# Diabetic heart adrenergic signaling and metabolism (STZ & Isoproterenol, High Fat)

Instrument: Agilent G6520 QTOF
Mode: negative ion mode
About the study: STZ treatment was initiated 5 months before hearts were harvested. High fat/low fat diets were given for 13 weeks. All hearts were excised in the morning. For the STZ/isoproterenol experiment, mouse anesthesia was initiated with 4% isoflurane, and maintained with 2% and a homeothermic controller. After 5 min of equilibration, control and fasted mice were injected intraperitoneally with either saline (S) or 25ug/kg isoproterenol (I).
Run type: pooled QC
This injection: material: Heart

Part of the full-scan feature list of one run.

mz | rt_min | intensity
410.066 | 22.47 | 1.2e3
184.975 | 22.49 | 1.7e3
228.999 | 22.50 | 1.9e3
152.977 | 22.60 | 1.9e3
156.938 | 22.64 | 1.2e3
194.898 | 22.65 | 2.8e3
168.981 | 22.68 | 2.2e3
324.931 | 22.68 | 1.2e3
138.932 | 22.75 | 1.2e3
330.897 | 22.80 | 9.4e2
370.852 | 22.83 | 8.9e2
194.902 | 22.85 | 3.0e3
197.030 | 22.85 | 1.2e3
312.892 | 22.87 | 1.9e3
196.893 | 22.87 | 1.7e3
116.064 | 22.88 | 1.5e3
1040.003 | 22.88 | 8.5e2
262.993 | 22.90 | 1.3e3
366.873 | 22.92 | 1.0e3
116.922 | 22.92 | 8.7e2
230.906 | 22.93 | 8.7e2
116.954 | 22.95 | 1.4e3
156.936 | 23.02 | 1.5e3
440.853 | 23.02 | 9.4e2
330.899 | 23.02 | 8.7e2
78.954 | 23.05 | 2.9e3
168.972 | 23.07 | 4.3e3
150.963 | 23.07 | 1.5e3
166.968 | 23.07 | 1.0e3
402.977 | 23.07 | 9.7e2
480.873 | 23.07 | 8.5e2
324.923 | 23.08 | 3.6e3
402.896 | 23.08 | 2.3e3
246.946 | 23.08 | 1.3e3
322.913 | 23.08 | 8.9e2
228.938 | 23.10 | 1.1e3
450.931 | 23.18 | 1.0e3
352.845 | 23.22 | 1.0e3
294.979 | 23.23 | 1.2e3
156.936 | 23.25 | 1.3e3
314.891 | 23.28 | 1.1e3
196.894 | 23.32 | 1.6e3
418.095 | 23.35 | 2.7e3
364.874 | 23.40 | 1.9e3
274.868 | 23.41 | 1.6e3
116.955 | 23.53 | 1.4e3
116.922 | 23.53 | 1.1e3
314.890 | 23.56 | 8.9e2
156.939 | 23.58 | 1.2e3
293.876 | 23.58 | 9.3e2
287.899 | 23.61 | 1.3e3
318.873 | 23.61 | 9.5e2
338.880 | 23.65 | 1.2e3
138.933 | 23.65 | 1.2e3
314.893 | 23.65 | 1.0e3
210.920 | 23.66 | 2.0e3
330.901 | 23.66 | 9.9e2
294.981 | 23.76 | 1.2e3
287.898 | 23.76 | 1.1e3
350.845 | 23.86 | 1.1e3
291.072 | 23.88 | 1.5e3
352.843 | 23.88 | 1.2e3
456.813 | 23.88 | 1.0e3
306.063 | 23.90 | 3.5e3
396.848 | 23.90 | 3.3e3
343.980 | 23.90 | 2.9e3
158.916 | 23.90 | 1.2e3
503.980 | 23.91 | 3.2e3
474.823 | 23.91 | 1.9e3
581.954 | 23.91 | 1.9e3
407.995 | 23.91 | 1.4e3
469.965 | 23.91 | 1.3e3
534.791 | 23.91 | 1.1e3
357.075 | 23.91 | 9.9e2
483.961 | 23.91 | 9.9e2
559.047 | 23.91 | 9.0e2
262.993 | 23.93 | 3.7e3
463.959 | 23.93 | 2.9e3
272.870 | 23.93 | 2.9e3
485.959 | 23.93 | 1.3e3
525.960 | 23.93 | 1.0e3
505.953 | 23.93 | 9.8e2
346.041 | 23.95 | 1.7e3
395.851 | 23.96 | 1.0e3
603.937 | 23.98 | 8.5e2
983.960 | 23.99 | 9.3e2
176.036 | 23.99 | 8.9e2
156.937 | 24.03 | 1.3e3
176.918 | 24.03 | 1.0e3
344.994 | 24.04 | 2.6e3
360.955 | 24.04 | 1.8e3
440.854 | 24.13 | 1.1e3
194.906 | 24.14 | 2.0e3
173.948 | 24.23 | 1.9e3
314.892 | 24.24 | 9.4e2
196.894 | 24.28 | 1.5e3
210.920 | 24.29 | 2.3e3
116.922 | 24.36 | 8.9e2
983.966 | 24.38 | 1.0e3
204.902 | 24.41 | 8.4e2
294.876 | 24.46 | 1.4e3
111.002 | 24.46 | 8.8e2
582.980 | 24.48 | 1.0e3
350.845 | 24.48 | 9.8e2
347.479 | 24.48 | 9.3e2
500.003 | 24.49 | 3.1e3
312.487 | 24.49 | 2.2e3
210.915 | 24.49 | 1.3e3
250.047 | 24.49 | 1.2e3
342.468 | 24.49 | 1.1e3
269.506 | 24.51 | 2.8e3
506.011 | 24.51 | 1.5e3
352.843 | 24.51 | 1.4e3
347.031 | 24.51 | 1.2e3
312.984 | 24.51 | 9.0e2
397.846 | 24.51 | 8.9e2
346.041 | 24.53 | 3.6e3
172.515 | 24.53 | 2.9e3
581.977 | 24.53 | 2.4e3
266.077 | 24.53 | 2.4e3
329.470 | 24.53 | 1.1e3
238.505 | 24.53 | 1.0e3
566.020 | 24.53 | 9.0e2
382.084 | 24.54 | 3.1e3
206.057 | 24.54 | 2.8e3
677.963 | 24.54 | 1.2e3
562.002 | 24.54 | 1.1e3
339.475 | 24.54 | 1.1e3
625.986 | 24.54 | 9.9e2
114.996 | 24.54 | 9.7e2
442.051 | 24.54 | 8.8e2
290.484 | 24.56 | 4.7e3
299.490 | 24.56 | 2.8e3
599.987 | 24.56 | 2.1e3
293.877 | 24.56 | 1.3e3
78.954 | 24.56 | 1.3e3
377.463 | 24.56 | 1.2e3
370.853 | 24.56 | 1.2e3
418.058 | 24.56 | 9.1e2
338.476 | 24.58 | 3.1e3
274.868 | 24.58 | 1.6e3
209.025 | 24.58 | 1.5e3
251.497 | 24.58 | 1.3e3
504.002 | 24.58 | 9.3e2
299.488 | 24.59 | 2.6e3
310.888 | 24.59 | 2.5e3
230.904 | 24.64 | 9.5e2
330.900 | 24.72 | 9.6e2
395.850 | 24.76 | 8.9e2
440.858 | 24.81 | 1.0e3
197.947 | 24.81 | 8.3e2
311.893 | 24.87 | 1.3e3
283.251 | 24.91 | 1.1e3
230.903 | 24.91 | 8.9e2
316.867 | 24.94 | 1.0e3
176.914 | 24.96 | 8.4e2
318.870 | 25.01 | 9.4e2
350.847 | 25.01 | 8.8e2
965.968 | 25.02 | 1.7e3
366.874 | 25.02 | 9.5e2
156.937 | 25.07 | 1.3e3
176.036 | 25.11 | 9.6e2
398.844 | 25.12 | 1.0e3
116.955 | 25.16 | 1.7e3
314.890 | 25.17 | 1.3e3
807.968 | 25.19 | 1.4e3
442.000 | 25.19 | 1.1e3
224.995 | 25.21 | 1.2e3
224.997 | 25.22 | 1.3e3
335.887 | 25.24 | 1.7e3
808.083 | 25.24 | 1.5e3
156.940 | 25.26 | 1.1e3
136.929 | 25.29 | 3.8e3
276.921 | 25.29 | 8.9e2
176.916 | 25.42 | 9.2e2
330.900 | 25.44 | 9.5e2
395.849 | 25.44 | 9.2e2
364.874 | 25.45 | 1.8e3
257.912 | 25.49 | 2.2e3
196.894 | 25.49 | 1.6e3
283.253 | 25.49 | 9.0e2
210.920 | 25.55 | 2.0e3
210.918 | 25.60 | 2.0e3
1121.983 | 25.62 | 9.0e2
276.917 | 25.69 | 1.0e3
337.884 | 25.70 | 1.8e3
366.871 | 25.74 | 1.0e3
311.893 | 25.75 | 1.1e3
176.035 | 25.80 | 9.6e2
173.948 | 25.87 | 2.1e3
116.955 | 25.90 | 1.7e3
138.932 | 25.95 | 1.2e3
330.903 | 25.95 | 1.1e3
395.850 | 25.97 | 9.1e2
259.909 | 25.98 | 1.8e3
744.057 | 26.00 | 3.0e3
198.944 | 26.00 | 2.2e3
350.845 | 26.00 | 9.2e2
371.524 | 26.02 | 1.4e3
398.846 | 26.02 | 1.0e3
371.518 | 26.03 | 1.4e3
318.872 | 26.03 | 9.7e2
766.067 | 26.05 | 8.9e2
447.985 | 26.07 | 3.1e3
397.848 | 26.07 | 1.1e3
134.038 | 26.08 | 9.5e2
370.853 | 26.15 | 1.1e3
335.889 | 26.17 | 1.4e3
440.854 | 26.22 | 1.4e3
1040.004 | 26.23 | 8.9e2
338.880 | 26.27 | 1.4e3
397.852 | 26.27 | 1.0e3
176.916 | 26.28 | 9.8e2
293.876 | 26.30 | 1.2e3
366.875 | 26.30 | 9.7e2
380.890 | 26.33 | 9.7e2
257.912 | 26.35 | 2.1e3
260.907 | 26.35 | 1.4e3
155.938 | 26.35 | 1.4e3
312.893 | 26.37 | 2.4e3
174.946 | 26.40 | 1.8e3
330.900 | 26.43 | 9.4e2
293.878 | 26.43 | 8.5e2
156.938 | 26.45 | 1.5e3
432.247 | 26.52 | 1.4e3
214.903 | 26.53 | 2.1e3
366.873 | 26.55 | 8.7e2
447.257 | 26.56 | 1.6e3
473.266 | 26.56 | 1.3e3
247.032 | 26.56 | 9.1e2
673.333 | 26.56 | 8.7e2
196.894 | 26.58 | 1.8e3
287.898 | 26.58 | 1.5e3
503.266 | 26.58 | 9.9e2
210.920 | 26.60 | 2.6e3
416.254 | 26.60 | 1.2e3
505.970 | 26.61 | 4.4e3
234.911 | 26.61 | 3.9e3
287.902 | 26.63 | 1.6e3
635.333 | 26.63 | 1.1e3
156.938 | 26.63 | 1.0e3
682.329 | 26.63 | 1.0e3
527.949 | 26.63 | 8.9e2
587.288 | 26.63 | 8.7e2
459.283 | 26.63 | 8.7e2
739.360 | 26.63 | 8.6e2
288.896 | 26.65 | 3.8e3
609.328 | 26.65 | 9.3e2
683.332 | 26.65 | 8.5e2
587.279 | 26.65 | 8.4e2
233.913 | 26.66 | 3.9e3
591.312 | 26.66 | 1.6e3
643.338 | 26.66 | 1.2e3
506.969 | 26.66 | 9.7e2
729.344 | 26.66 | 9.0e2
675.339 | 26.66 | 8.5e2
407.263 | 26.68 | 2.5e3
699.358 | 26.68 | 1.8e3
503.258 | 26.68 | 1.3e3
753.350 | 26.68 | 1.1e3
661.348 | 26.68 | 1.0e3
697.330 | 26.68 | 9.7e2
727.341 | 26.68 | 9.4e2
487.266 | 26.70 | 2.1e3
174.050 | 26.70 | 1.1e3
501.246 | 26.70 | 1.1e3
665.324 | 26.70 | 8.5e2
433.278 | 26.71 | 3.7e3
601.300 | 26.71 | 1.5e3
435.267 | 26.71 | 1.1e3
663.332 | 26.71 | 1.1e3
645.329 | 26.71 | 9.5e2
461.261 | 26.73 | 2.0e3
617.327 | 26.73 | 1.4e3
435.262 | 26.73 | 1.2e3
268.889 | 26.73 | 1.1e3
700.353 | 26.73 | 9.6e2
449.273 | 26.75 | 1.6e3
673.343 | 26.75 | 1.4e3
607.355 | 26.75 | 1.4e3
416.251 | 26.76 | 1.3e3
513.273 | 26.76 | 8.5e2
581.345 | 26.78 | 1.3e3
701.345 | 26.78 | 1.0e3
489.263 | 26.80 | 1.8e3
309.087 | 26.80 | 1.4e3
242.166 | 26.80 | 1.2e3
408.265 | 26.80 | 8.6e2
198.943 | 26.81 | 1.9e3
434.279 | 26.81 | 1.4e3
157.115 | 26.83 | 2.4e3
459.289 | 26.83 | 1.1e3
637.319 | 26.83 | 1.1e3
463.257 | 26.83 | 9.8e2
272.089 | 26.85 | 1.6e3
390.234 | 26.85 | 9.9e2
609.283 | 26.86 | 2.8e3
539.239 | 26.86 | 1.5e3
679.197 | 26.86 | 1.3e3
330.903 | 26.86 | 1.1e3
314.891 | 26.86 | 1.0e3
402.997 | 26.86 | 9.0e2
681.197 | 26.88 | 9.4e2
146.020 | 26.88 | 9.0e2
959.937 | 26.88 | 8.7e2
473.268 | 26.90 | 1.2e3
230.975 | 26.90 | 1.2e3
291.065 | 26.90 | 1.2e3
393.018 | 26.90 | 1.1e3
563.093 | 26.90 | 1.1e3
447.001 | 26.90 | 1.0e3
509.112 | 26.90 | 9.1e2
428.993 | 26.90 | 8.8e2
393.014 | 26.91 | 1.1e3
390.239 | 26.91 | 1.1e3
589.252 | 26.95 | 3.1e3
399.037 | 26.95 | 2.4e3
171.129 | 26.98 | 2.4e3
280.970 | 26.98 | 1.4e3
416.253 | 26.98 | 1.1e3
501.246 | 27.00 | 9.3e2
563.237 | 27.01 | 2.3e3
335.175 | 27.01 | 1.2e3
233.033 | 27.01 | 8.7e2
330.964 | 27.03 | 1.9e3
195.897 | 27.03 | 8.9e2
380.962 | 27.05 | 3.1e3
611.296 | 27.05 | 2.7e3
444.958 | 27.05 | 1.6e3
489.267 | 27.05 | 1.2e3
611.292 | 27.06 | 3.1e3
176.036 | 27.06 | 1.2e3
447.262 | 27.06 | 1.1e3
494.952 | 27.10 | 1.9e3
449.275 | 27.10 | 1.3e3
430.957 | 27.11 | 3.6e3
435.257 | 27.13 | 9.3e2
467.102 | 27.13 | 9.1e2
120.031 | 27.13 | 8.5e2
199.160 | 27.15 | 1.5e3
489.261 | 27.15 | 1.1e3
247.034 | 27.15 | 8.6e2
544.946 | 27.16 | 1.3e3
480.953 | 27.18 | 2.2e3
581.335 | 27.18 | 9.6e2
828.962 | 27.21 | 1.4e3
530.947 | 27.21 | 1.3e3
396.847 | 27.21 | 1.0e3
594.941 | 27.21 | 8.8e2
667.298 | 27.23 | 2.1e3
938.971 | 27.24 | 9.5e2
521.088 | 27.26 | 3.7e3
291.073 | 27.26 | 1.3e3
173.948 | 27.26 | 1.2e3
309.160 | 27.28 | 2.0e3
485.063 | 27.28 | 9.6e2
227.191 | 27.29 | 4.6e3
297.140 | 27.29 | 1.6e3
353.185 | 27.29 | 9.6e2
279.151 | 27.31 | 1.3e3
379.054 | 27.31 | 9.4e2
667.291 | 27.33 | 1.1e3
447.263 | 27.33 | 9.7e2
289.045 | 27.34 | 9.5e2
359.104 | 27.36 | 2.5e3
479.168 | 27.36 | 9.0e2
311.154 | 27.38 | 3.9e3
241.206 | 27.38 | 3.3e3
327.218 | 27.38 | 2.9e3
303.219 | 27.38 | 2.0e3
622.296 | 27.38 | 8.8e2
569.076 | 27.39 | 9.7e2
433.271 | 27.41 | 1.8e3
329.235 | 27.41 | 1.5e3
524.260 | 27.41 | 1.5e3
524.266 | 27.43 | 1.5e3
349.188 | 27.43 | 9.7e2
543.079 | 27.44 | 3.4e3
639.320 | 27.44 | 1.8e3
485.064 | 27.44 | 1.7e3
864.551 | 27.44 | 1.1e3
579.057 | 27.46 | 1.9e3
330.962 | 27.46 | 8.4e2
427.120 | 27.48 | 2.2e3
599.297 | 27.48 | 1.7e3
593.106 | 27.48 | 1.1e3
556.305 | 27.48 | 1.1e3
463.106 | 27.48 | 8.6e2
337.190 | 27.49 | 1.4e3
433.278 | 27.51 | 1.9e3
381.215 | 27.51 | 1.2e3
380.960 | 27.51 | 1.1e3
872.536 | 27.51 | 1.1e3
807.463 | 27.51 | 9.0e2
262.993 | 27.53 | 1.5e3
425.242 | 27.53 | 9.4e2
339.185 | 27.54 | 2.3e3
409.220 | 27.56 | 3.2e3
897.562 | 27.56 | 8.8e2
269.235 | 27.58 | 2.0e3
